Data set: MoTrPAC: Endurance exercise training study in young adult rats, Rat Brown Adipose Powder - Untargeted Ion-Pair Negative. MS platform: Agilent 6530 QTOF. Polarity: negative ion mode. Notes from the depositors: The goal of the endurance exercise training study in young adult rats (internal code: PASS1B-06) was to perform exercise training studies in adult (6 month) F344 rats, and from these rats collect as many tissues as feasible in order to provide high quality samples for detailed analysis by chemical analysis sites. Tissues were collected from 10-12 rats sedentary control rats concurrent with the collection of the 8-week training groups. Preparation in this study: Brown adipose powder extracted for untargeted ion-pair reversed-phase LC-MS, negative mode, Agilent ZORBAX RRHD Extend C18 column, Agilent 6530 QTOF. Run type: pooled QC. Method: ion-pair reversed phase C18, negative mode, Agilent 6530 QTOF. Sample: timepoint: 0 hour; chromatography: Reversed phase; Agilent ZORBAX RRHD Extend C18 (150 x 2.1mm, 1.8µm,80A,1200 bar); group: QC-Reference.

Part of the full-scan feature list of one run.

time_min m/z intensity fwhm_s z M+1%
6.68 300.039 5.7e3 13 - -
6.68 323.041 4.7e3 8 - -
6.68 301.052 4.2e3 23 - -
6.68 485.063 3.8e3 7 - -
6.68 419.029 3.6e3 7 - -
6.68 567.065 3.4e3 7 - -
6.68 319.024 3.4e3 7 - -
6.68 421.017 3.3e3 9 - -
6.68 116.051 3.2e3 6 - -
6.68 389.069 2.9e3 5 - -
6.68 391.079 2.8e3 5 - -
6.68 321.017 2.8e3 6 - -
6.68 223.020 2.7e3 20 - -
6.68 513.152 2.5e3 4 - -
6.68 501.060 2.5e3 8 - -
6.68 437.004 2.4e3 10 - -
6.68 463.087 2.3e3 5 - -
6.68 649.070 2.3e3 6 - -
6.68 114.934 2.1e3 21 - -
6.68 210.930 1.9e3 9 - -
6.68 549.110 1.9e3 5 - -
6.68 547.052 1.8e3 7 - -
6.68 164.890 1.7e3 39 - -
6.70 329.112 6.6e3 5 - -
6.70 487.105 5.5e3 8 - -
6.70 405.098 4.8e3 5 - -
6.70 117.928 4.5e3 9 - -
6.70 483.025 3.5e3 10 - -
6.70 411.116 3.5e3 4 - -
6.70 119.947 3.1e3 6 - -
6.70 569.103 2.7e3 5 - -
6.70 493.116 2.7e3 6 - -
6.70 481.027 2.3e3 5 - -
6.70 476.141 1.9e3 18 - -
6.72 346.296 4.6e3 27 - -
6.72 467.029 4.1e3 7 - -
6.72 465.051 2.4e3 11 - -
6.72 402.979 2.1e3 8 - -
6.72 277.180 2.0e3 19 - -
6.73 453.014 2.1e3 6 - -
6.73 549.167 1.8e3 5 - -
6.75 397.079 7.1e3 6 - -
6.75 474.965 2.8e3 10 - -
6.75 392.928 2.4e3 5 - -
6.75 458.972 2.2e3 18 - -
6.75 158.940 2.0e3 33 - -
6.77 472.062 7.3e3 5 - -
6.77 514.984 6.5e3 6 - -
6.77 382.051 6.2e3 7 - -
6.77 438.995 5.4e3 6 - -
6.77 440.986 5.3e3 7 - -
6.77 566.956 3.5e3 4 - -
6.77 596.988 2.8e3 11 - -
6.77 574.960 2.4e3 7 - -
6.77 466.919 2.1e3 6 - -
6.77 372.958 1.9e3 7 - -
6.77 326.933 1.9e3 4 - -
6.77 404.033 1.9e3 5 - -
6.78 270.932 7.1e3 6 - -
6.78 559.001 7.1e3 4 - -
6.78 78.960 6.4e3 9 - -
6.78 494.044 6.3e3 7 1 41
6.78 286.947 5.9e3 6 - -
6.78 390.931 4.3e3 6 - -
6.78 422.958 4.2e3 4 - -
6.78 310.923 4.1e3 6 - -
6.78 464.927 3.2e3 4 - -
6.78 228.964 2.6e3 8 - -
6.78 524.978 2.5e3 16 - -
6.78 324.940 2.4e3 6 - -
6.78 308.930 2.4e3 5 - -
6.78 388.935 2.3e3 7 - -
6.78 500.962 2.3e3 9 - -
6.78 283.023 2.3e3 8 - -
6.78 420.929 2.3e3 8 - -
6.78 410.921 2.2e3 6 - -
6.78 478.975 1.9e3 9 - -
6.80 477.007 6.9e3 7 - -
6.80 482.102 5.8e3 8 - -
6.80 290.965 3.9e3 6 - -
6.80 483.016 3.8e3 11 - -
6.80 434.957 2.9e3 9 - -
6.80 194.937 2.5e3 10 - -
6.80 461.003 2.4e3 6 - -
6.80 610.983 2.2e3 6 - -
6.80 288.940 2.1e3 7 - -
6.80 540.986 1.9e3 4 - -
6.80 370.958 1.9e3 6 - -
6.80 641.016 1.8e3 11 - -
6.82 401.020 6.5e3 6 - -
6.82 330.977 5.5e3 8 - -
6.82 352.956 4.9e3 7 - -
6.82 521.031 4.8e3 5 - -
6.82 319.018 4.7e3 6 - -
6.82 376.977 4.5e3 9 - -
6.82 585.026 3.9e3 4 - -
6.82 611.041 3.6e3 4 - -
6.82 473.067 3.6e3 10 - -
6.82 313.002 3.5e3 5 - -
6.82 481.019 2.8e3 6 - -
